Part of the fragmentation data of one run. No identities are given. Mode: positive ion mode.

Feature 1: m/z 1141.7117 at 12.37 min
327.080 [63]
328.064 [39]
413.199 [42]
414.001 [37]
498.963 [69]
500.049 [69]
518.147 [40]
585.106 [54]
586.121 [72]
587.042 [56]
625.379 [48]
670.905 [47]
672.010 [79]
672.978 [100]
691.200 [32]
711.382 [76]
756.938 [31]
757.970 [60]
759.013 [94]
797.400 [67]
844.030 [41]
844.982 [65]
883.509 [63]
931.276 [38]
969.480 [54]
1055.551 [88]
1056.664 [35]
1121.377 [66]

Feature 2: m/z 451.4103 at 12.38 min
134.169 [3]
177.169 [37]
178.054 [2]
195.251 [4]
213.170 [5]
221.143 [12]
239.215 [3]
257.196 [50]
265.217 [9]
283.187 [100]
284.311 [10]
301.261 [29]
302.338 [5]
345.024 [2]
363.316 [15]
364.358 [2]
407.424 [10]

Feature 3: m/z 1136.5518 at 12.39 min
240.961 [24]
326.895 [88]
345.291 [28]
412.331 [30]
413.029 [45]
431.255 [40]
498.316 [22]
499.030 [81]
500.017 [19]
517.177 [50]
584.542 [40]
585.181 [82]
586.110 [13]
603.219 [58]
670.501 [17]
671.128 [100]
672.137 [26]
689.265 [37]
757.009 [83]
758.142 [21]
775.176 [22]
843.035 [49]
844.143 [21]
861.317 [17]
929.302 [37]
1033.186 [12]
1100.965 [12]
1119.266 [14]

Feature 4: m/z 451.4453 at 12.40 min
133.145 [41]
134.068 [3]
161.123 [2]
169.152 [4]
177.210 [35]
195.249 [4]
213.138 [5]
221.220 [8]
227.221 [3]
239.255 [4]
257.300 [56]
258.322 [8]
265.198 [9]
283.284 [100]
301.158 [27]
302.158 [4]
363.324 [15]
407.388 [10]

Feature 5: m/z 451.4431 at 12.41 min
133.179 [40]
134.115 [2]
177.135 [41]
178.177 [3]
195.194 [4]
213.174 [5]
221.217 [10]
227.242 [7]
239.302 [4]
257.233 [51]
258.229 [6]
265.214 [10]
283.171 [100]
284.325 [11]
301.240 [28]
302.297 [5]
345.194 [2]
363.340 [14]
364.444 [3]
407.434 [12]

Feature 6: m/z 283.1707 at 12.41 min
89.103 [54]
90.093 [2]
177.089 [100]
195.221 [18]
221.271 [9]
239.243 [7]
265.286 [11]
266.152 [4]

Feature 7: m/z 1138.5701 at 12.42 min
240.893 [22]
326.934 [60]
345.159 [24]
412.106 [12]
412.943 [52]
431.194 [30]
498.057 [13]
498.952 [69]
499.989 [15]
517.195 [37]
584.347 [26]
585.098 [81]
586.125 [23]
603.230 [41]
670.998 [100]
672.086 [21]
689.197 [33]
690.296 [13]
757.084 [84]
758.243 [21]
775.223 [22]
843.028 [53]
844.094 [23]
861.229 [15]
928.411 [11]
929.117 [20]
1015.047 [13]
1119.278 [21]

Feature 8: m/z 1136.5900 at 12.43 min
240.930 [29]
326.345 [27]
327.035 [76]
345.235 [34]
412.958 [71]
431.196 [39]
497.942 [17]
498.992 [100]
500.110 [21]
517.188 [40]
584.170 [14]
585.025 [89]
586.055 [15]
603.193 [49]
670.461 [37]
671.107 [97]
672.099 [23]
689.176 [49]
757.015 [81]
757.977 [23]
775.300 [25]
842.348 [14]
843.177 [52]
844.074 [15]
861.339 [14]
929.194 [40]
947.095 [14]
1033.294 [15]

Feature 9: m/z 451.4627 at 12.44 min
111.116 [3]
133.088 [39]
161.118 [2]
177.173 [32]
178.130 [3]
213.102 [5]
221.154 [9]
239.256 [3]
257.254 [43]
258.317 [6]
265.221 [8]
283.260 [100]
284.218 [10]
301.206 [26]
302.353 [6]
345.061 [2]
363.397 [15]
407.422 [11]
408.357 [3]
449.392 [2]

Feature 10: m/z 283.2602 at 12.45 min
89.040 [71]
90.053 [4]
177.160 [100]
178.157 [7]
195.215 [29]
221.251 [8]
239.294 [22]
265.118 [7]

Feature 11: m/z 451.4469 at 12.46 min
177.117 [38]
178.180 [3]
195.180 [3]
213.076 [6]
221.153 [9]
227.239 [4]
239.196 [3]
257.248 [63]
265.225 [12]
283.201 [100]
301.210 [29]
302.101 [4]
363.266 [15]
364.390 [4]
407.486 [12]

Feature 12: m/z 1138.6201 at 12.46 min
240.907 [23]
326.944 [67]
345.221 [27]
412.856 [56]
431.179 [37]
498.970 [75]
499.980 [20]
517.210 [37]
518.242 [12]
584.311 [18]
585.093 [76]
586.030 [27]
603.187 [47]
604.383 [13]
670.269 [14]
670.997 [100]
672.068 [24]
689.192 [30]
756.949 [82]
758.019 [26]
775.162 [22]
843.013 [44]
843.987 [23]
861.259 [13]
928.661 [14]
929.311 [22]
947.364 [13]
1119.224 [23]

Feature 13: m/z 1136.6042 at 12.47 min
240.999 [23]
326.926 [67]
345.264 [29]
412.793 [56]
413.939 [13]
431.213 [33]
498.008 [10]
498.877 [80]
499.922 [18]
517.321 [41]
584.314 [29]
585.123 [100]
586.157 [16]
603.228 [54]
670.409 [21]
671.085 [98]
672.111 [18]
689.211 [33]
757.087 [72]
758.171 [16]
775.159 [25]
843.025 [63]
844.078 [12]
861.184 [17]
928.958 [34]
930.038 [14]
1015.239 [10]
1033.251 [16]

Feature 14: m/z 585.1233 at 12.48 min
155.142 [17]
259.137 [4]
327.264 [64]
413.090 [55]
498.961 [100]
517.420 [5]

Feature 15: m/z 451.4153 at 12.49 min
133.080 [41]
177.218 [34]
178.202 [2]
195.166 [3]
213.176 [5]
221.227 [9]
227.264 [3]
239.263 [3]
257.230 [53]
258.259 [8]
265.296 [9]
283.321 [100]
284.320 [10]
301.183 [25]
302.307 [4]
363.316 [14]
364.397 [3]
407.428 [12]

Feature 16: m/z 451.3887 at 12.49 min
133.091 [45]
134.142 [4]
161.093 [3]
169.198 [3]
178.163 [3]
195.249 [5]
212.993 [5]
221.083 [10]
239.267 [3]
257.230 [56]
265.267 [11]
283.275 [100]
284.305 [11]
301.214 [30]
302.317 [4]
345.217 [3]
363.378 [15]
364.388 [3]
407.481 [14]
408.438 [2]

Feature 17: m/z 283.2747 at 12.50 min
89.123 [51]
134.114 [4]
177.202 [100]
178.209 [6]
195.055 [19]
221.245 [11]
239.237 [10]
265.312 [9]

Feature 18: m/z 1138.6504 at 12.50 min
240.953 [17]
326.937 [73]
345.285 [27]
412.281 [19]
413.007 [48]
431.245 [32]
498.316 [21]
499.051 [69]
499.957 [19]
517.253 [42]
584.448 [18]
585.105 [82]
586.106 [15]
603.254 [39]
604.226 [14]
670.961 [100]
672.068 [33]
689.182 [39]
756.965 [77]
758.035 [34]
775.249 [24]
843.021 [49]
843.979 [17]
861.185 [15]
928.681 [19]
929.345 [24]
1015.122 [14]
1119.242 [23]

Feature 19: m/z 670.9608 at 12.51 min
241.137 [16]
326.798 [50]
412.234 [20]
495.552 [25]
498.754 [100]
584.165 [8]
585.102 [75]

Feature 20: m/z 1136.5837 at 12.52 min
241.013 [19]
326.888 [66]
345.150 [23]
412.765 [67]
431.261 [33]
498.375 [34]
499.065 [70]
500.104 [13]
517.278 [38]
584.202 [15]
585.028 [85]
586.017 [16]
603.183 [51]
670.990 [100]
671.988 [24]
689.224 [36]
690.273 [12]
756.369 [18]
757.043 [58]
757.959 [23]
775.268 [19]
842.913 [53]
844.051 [12]
861.304 [17]
928.571 [12]
929.233 [21]
1015.160 [18]
1119.280 [12]

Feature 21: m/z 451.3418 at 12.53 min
133.171 [49]
177.103 [36]
178.119 [2]
213.017 [6]
221.172 [9]
227.290 [2]
239.234 [3]
257.176 [51]
258.177 [5]
265.171 [10]
283.218 [100]
284.279 [12]
301.231 [32]
302.347 [6]
407.436 [12]

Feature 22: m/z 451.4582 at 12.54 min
111.142 [4]
133.067 [40]
134.151 [4]
161.195 [2]
178.201 [3]
195.247 [4]
213.087 [4]
221.188 [9]
227.276 [5]
239.209 [3]
257.266 [50]
265.159 [7]
283.242 [100]
284.324 [12]
301.233 [29]
302.345 [5]
363.322 [14]
364.402 [4]
407.359 [11]
408.368 [3]
449.410 [2]

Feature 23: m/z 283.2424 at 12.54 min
89.019 [52]
133.077 [100]
177.173 [93]
178.188 [8]
195.205 [30]
196.054 [2]
221.220 [14]
265.266 [11]
266.293 [3]

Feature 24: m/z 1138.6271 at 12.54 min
241.051 [23]
326.280 [18]
327.042 [80]
345.087 [29]
412.916 [62]
431.195 [40]
498.874 [99]
500.062 [25]
517.133 [44]
584.918 [100]
585.997 [35]
603.258 [44]
604.270 [19]
670.336 [24]
671.108 [93]
672.111 [32]
689.228 [36]
690.256 [19]
756.649 [62]
757.309 [44]
758.155 [33]
775.223 [26]
843.099 [63]
844.163 [22]
929.021 [35]
930.140 [19]
1014.845 [17]
1119.242 [32]

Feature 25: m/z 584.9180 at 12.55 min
155.084 [6]
241.003 [26]
327.072 [68]
412.401 [30]
413.022 [46]
497.404 [37]
498.783 [100]
499.428 [5]
517.044 [8]

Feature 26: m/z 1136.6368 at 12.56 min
241.000 [24]
326.927 [64]
345.216 [29]
412.822 [57]
413.948 [12]
431.201 [38]
498.335 [14]
499.061 [95]
500.178 [12]
517.167 [46]
584.382 [20]
585.072 [81]
586.132 [20]
603.195 [44]
604.347 [18]
670.494 [21]
671.097 [100]
672.103 [28]
689.322 [38]
756.975 [93]
758.135 [16]
775.201 [19]
842.916 [50]
843.981 [20]
861.181 [13]
929.202 [23]
1033.353 [11]
1119.155 [14]

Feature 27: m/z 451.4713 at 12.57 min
133.062 [41]
161.196 [2]
169.092 [2]
177.135 [36]
178.205 [2]
195.221 [3]
213.122 [5]
221.201 [11]
227.258 [3]
239.134 [3]
257.254 [51]
258.294 [8]
265.270 [10]
283.204 [100]
301.183 [27]
302.251 [4]
345.263 [2]
363.327 [12]
364.385 [4]
407.448 [10]

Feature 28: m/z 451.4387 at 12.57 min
97.110 [3]
133.093 [39]
134.075 [3]
161.158 [2]
169.179 [2]
177.195 [38]
195.234 [4]
213.048 [4]
221.139 [9]
239.171 [4]
257.251 [51]
265.216 [9]
283.218 [100]
284.316 [12]
301.224 [27]
302.334 [4]
345.067 [4]
363.384 [16]
364.287 [3]
407.425 [12]

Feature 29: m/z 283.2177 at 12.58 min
133.175 [100]
134.134 [10]
195.114 [22]
221.107 [16]
222.166 [2]

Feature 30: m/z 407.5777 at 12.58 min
360.427 [100]
361.429 [26]

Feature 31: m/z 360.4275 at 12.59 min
314.221 [52]
343.312 [40]
358.271 [100]

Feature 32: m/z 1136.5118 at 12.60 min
240.932 [32]
326.333 [15]
327.068 [56]
345.127 [24]
412.737 [74]
431.197 [35]
498.842 [93]
499.971 [15]
517.218 [50]
584.404 [30]
585.075 [81]
586.152 [14]
603.284 [43]
670.106 [10]
670.948 [100]
672.046 [25]
689.270 [38]
690.347 [10]
757.106 [89]
758.173 [19]
775.198 [25]
843.014 [44]
844.009 [17]
861.274 [17]
928.978 [26]
947.393 [12]
1015.124 [10]
1100.974 [13]

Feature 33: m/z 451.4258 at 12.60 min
133.155 [39]
134.121 [3]
161.165 [2]
177.230 [35]
195.182 [4]
213.104 [5]
221.149 [9]
239.239 [3]
257.237 [48]
258.284 [9]
265.164 [7]
283.269 [100]
284.240 [11]
301.188 [28]
302.309 [5]
345.228 [3]
363.290 [14]
364.288 [3]
407.416 [14]
408.477 [3]
432.519 [2]
449.396 [2]

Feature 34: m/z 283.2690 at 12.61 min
89.025 [64]
133.106 [100]
134.006 [5]
178.185 [7]
195.182 [17]
221.158 [7]
239.171 [12]
265.232 [14]

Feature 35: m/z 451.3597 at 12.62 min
133.120 [42]
177.078 [38]
178.199 [2]
195.222 [4]
213.202 [5]
221.266 [11]
239.223 [3]
257.209 [56]
258.253 [8]
265.229 [10]
283.219 [100]
284.254 [13]
301.215 [27]
302.285 [4]
345.242 [2]
363.299 [14]
364.331 [3]
407.438 [11]

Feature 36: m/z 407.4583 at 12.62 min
97.108 [10]
133.107 [100]
157.091 [17]
197.177 [14]
213.258 [23]
226.243 [9]
233.076 [23]
240.274 [13]
257.247 [26]
260.751 [11]
293.296 [17]
301.280 [24]
309.304 [9]
315.202 [11]
331.157 [10]
342.818 [10]
347.326 [17]
348.819 [32]
363.424 [27]
372.115 [30]
377.304 [15]
387.202 [26]
388.321 [40]
389.433 [59]
390.441 [65]
391.319 [39]
398.323 [16]
405.334 [87]

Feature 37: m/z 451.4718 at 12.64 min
111.124 [3]
117.075 [2]
133.138 [43]
169.189 [3]
177.208 [38]
178.182 [3]
195.224 [4]
213.194 [4]
221.226 [10]
239.236 [4]
257.173 [49]
258.317 [7]
265.270 [9]
283.185 [100]
284.206 [10]
301.249 [28]
345.018 [3]
363.368 [14]
407.418 [12]
408.482 [2]

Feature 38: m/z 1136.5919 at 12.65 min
241.197 [27]
326.259 [14]
326.959 [67]
345.307 [33]
412.456 [50]
413.130 [31]
431.269 [33]
498.891 [97]
499.990 [15]
517.109 [43]
518.213 [11]
584.442 [29]
585.132 [80]
586.211 [24]
603.163 [55]
671.001 [100]
672.177 [22]
689.212 [31]
756.360 [24]
757.082 [73]
758.060 [15]
775.288 [28]
776.310 [11]
842.993 [64]
844.011 [15]
861.254 [15]
929.021 [32]
1015.195 [13]

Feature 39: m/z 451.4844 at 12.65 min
97.134 [3]
133.144 [44]
134.165 [3]
178.222 [3]
195.231 [4]
213.133 [5]
221.172 [9]
227.240 [9]
239.165 [4]
257.274 [53]
258.298 [8]
265.277 [11]
283.237 [100]
284.267 [12]
301.172 [28]
302.287 [4]
345.112 [3]
363.368 [17]
364.389 [3]
407.326 [11]
408.408 [3]
432.328 [2]
433.245 [4]
449.393 [3]

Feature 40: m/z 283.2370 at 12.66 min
133.165 [72]
177.186 [100]
178.144 [7]
195.166 [11]
221.143 [5]
239.232 [10]
265.160 [5]

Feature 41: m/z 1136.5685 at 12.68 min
240.861 [31]
326.863 [84]
345.222 [26]
412.679 [86]
413.943 [13]
431.267 [33]
498.340 [26]
499.040 [65]
500.053 [18]
517.188 [45]
584.329 [16]
585.022 [79]
586.052 [19]
603.302 [46]
604.306 [12]
670.306 [15]
671.033 [100]
672.190 [28]
689.149 [37]
757.010 [81]
758.091 [15]
775.207 [24]
843.071 [53]
844.050 [14]
861.371 [12]
928.229 [12]
929.146 [29]
1101.469 [16]

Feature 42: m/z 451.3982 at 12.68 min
133.163 [43]
161.187 [2]
177.104 [41]
195.207 [4]
213.116 [6]
221.133 [11]
227.232 [10]
257.204 [53]
258.256 [9]
265.286 [9]
283.195 [100]
284.214 [11]
301.287 [26]
302.358 [4]
345.213 [4]
363.380 [16]
364.382 [3]
407.389 [11]
408.362 [3]
431.279 [3]
432.459 [4]
433.440 [3]
449.330 [4]

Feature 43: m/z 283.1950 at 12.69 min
134.177 [3]
177.137 [100]
178.166 [11]
221.174 [6]
239.269 [14]
265.167 [11]
266.211 [4]

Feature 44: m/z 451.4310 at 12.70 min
98.988 [3]
133.097 [41]
177.123 [37]
178.143 [3]
213.110 [5]
221.228 [8]
227.164 [7]
239.142 [3]
257.284 [46]
265.229 [10]
283.273 [100]
284.253 [11]
301.175 [26]
302.290 [5]
345.186 [3]
363.403 [15]
364.449 [2]
407.382 [11]
408.455 [3]

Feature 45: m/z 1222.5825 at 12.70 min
326.797 [67]
328.035 [9]
345.181 [22]
412.735 [72]
431.211 [34]
498.241 [15]
498.904 [87]
499.925 [15]
517.223 [28]
584.266 [16]
585.270 [100]
603.281 [40]
604.284 [12]
670.613 [37]
671.223 [60]
672.199 [16]
689.198 [38]
756.392 [22]
757.093 [85]
757.984 [28]
775.312 [21]
843.030 [65]
844.023 [13]
861.247 [11]
928.907 [30]
930.131 [12]
1014.837 [15]
1100.944 [11]

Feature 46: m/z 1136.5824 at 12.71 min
240.947 [27]
326.936 [79]
345.108 [22]
412.758 [66]
431.249 [25]
498.896 [84]
499.957 [11]
517.239 [40]
518.229 [11]
584.393 [22]
585.045 [77]
585.900 [13]
603.230 [36]
670.895 [100]
672.049 [21]
689.300 [32]
751.782 [9]
757.072 [73]
758.072 [27]
775.194 [17]
842.603 [21]
843.322 [25]
844.138 [15]
861.306 [13]
928.987 [31]
930.162 [11]
1015.170 [11]
1100.943 [11]

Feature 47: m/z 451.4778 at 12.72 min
133.159 [41]
161.200 [3]
177.100 [35]
178.193 [3]
213.105 [6]
221.253 [9]
239.286 [4]
257.211 [48]
258.326 [8]
265.257 [8]
283.198 [100]
284.272 [16]
301.214 [26]
302.326 [6]
363.410 [15]
364.357 [4]
407.365 [12]
408.482 [3]

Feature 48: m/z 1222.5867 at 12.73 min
326.904 [78]
345.253 [29]
412.063 [17]
413.027 [55]
431.286 [27]
498.115 [12]
498.901 [85]
500.013 [19]
517.081 [34]
584.075 [13]
584.941 [100]
586.114 [27]
603.255 [44]
670.307 [12]
670.978 [80]
672.030 [27]
689.157 [29]
756.941 [95]
757.923 [23]
775.317 [20]
842.391 [11]
843.072 [66]
844.120 [12]
861.138 [11]
928.466 [19]
929.217 [27]
1015.254 [13]
1100.965 [12]

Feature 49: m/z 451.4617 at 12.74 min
97.115 [3]
111.130 [3]
133.141 [43]
134.141 [2]
161.124 [2]
169.094 [2]
177.128 [31]
213.142 [4]
221.160 [11]
227.191 [16]
239.237 [4]
257.250 [51]
265.252 [9]
283.255 [100]
284.268 [11]
301.231 [28]
302.373 [5]
363.387 [16]
364.426 [5]
404.293 [2]
407.292 [10]
415.114 [3]
431.403 [3]
432.326 [2]
433.315 [4]
434.303 [2]
435.338 [3]
449.355 [5]

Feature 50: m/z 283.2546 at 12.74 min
133.141 [86]
134.096 [2]
177.172 [100]
178.195 [5]
195.169 [17]
265.260 [12]

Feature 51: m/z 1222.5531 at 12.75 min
326.919 [65]
345.214 [29]
412.132 [16]
412.973 [55]
431.307 [36]
498.179 [14]
498.999 [81]
499.932 [12]
517.202 [33]
584.964 [85]
586.058 [17]
603.190 [39]
604.326 [11]
670.984 [100]
672.131 [24]
689.217 [30]
690.211 [9]
756.232 [13]
757.013 [81]
758.167 [23]
775.297 [21]
776.324 [9]
842.987 [60]
844.122 [12]
861.296 [10]
929.091 [40]
1015.252 [13]
1100.879 [10]

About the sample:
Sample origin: Natrarchaeobius chitinivorans
Mass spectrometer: LTQ XL
This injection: setting: hypersaline lake isolate; material: archaeal biomass lipid extract
Data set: Lipidome of archaea From Hypersaline Lakes2
Tags: amylolytic natronoarchaea, sulfur-respiring haloarchaea, hypersaline lakes, lipids, archaea
